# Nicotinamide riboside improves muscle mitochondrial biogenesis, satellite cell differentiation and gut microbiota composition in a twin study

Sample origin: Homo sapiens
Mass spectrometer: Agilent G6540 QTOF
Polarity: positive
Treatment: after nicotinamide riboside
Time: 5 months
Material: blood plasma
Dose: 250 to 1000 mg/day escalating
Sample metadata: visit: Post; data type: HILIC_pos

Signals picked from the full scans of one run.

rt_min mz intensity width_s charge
3.44 486.554 1.9e3 5 -
3.44 334.694 1.7e3 13 -
3.44 264.756 1.6e3 13 -
3.44 484.556 1.6e3 6 -
3.44 412.621 1.4e3 13 -
3.44 116.891 1.4e3 4 -
3.44 560.486 1.4e3 4 -
3.44 488.551 1.3e3 4 -
3.44 408.625 9.5e2 10 -
3.44 151.096 9.0e2 6 -
3.44 312.157 8.7e2 5 -
3.44 414.619 7.1e2 6 -
3.44 706.354 5.5e2 12 -
3.44 644.497 4.9e2 4 -
3.44 991.143 4.6e2 3 -
3.44 990.101 4.0e2 3 -
3.45 636.416 8.0e2 6 -
3.45 632.422 7.1e2 5 -
3.45 227.031 5.3e2 9 -
3.45 638.413 4.7e2 13 -
3.46 562.483 9.5e2 6 -
3.46 564.480 5.6e2 5 -
3.47 410.623 1.5e3 13 -
3.47 262.253 4.6e2 7 -
3.49 71.037 6.8e2 7 -
3.52 142.087 9.7e2 7 -
3.52 334.309 4.0e2 12 -
3.53 594.161 8.0e2 5 -
3.53 190.823 6.7e2 12 -
3.53 260.071 5.9e2 4 -
3.53 145.098 4.5e2 6 -
3.54 496.340 1.4e3 17 -
3.54 336.325 1.4e3 5 1
3.54 366.374 9.6e2 10 -
3.54 340.685 9.2e2 8 -
3.54 189.059 7.1e2 8 -
3.54 1006.077 6.7e2 8 -
3.54 547.397 6.0e2 6 -
3.54 81.988 5.8e2 8 -
3.54 258.100 5.5e2 10 -
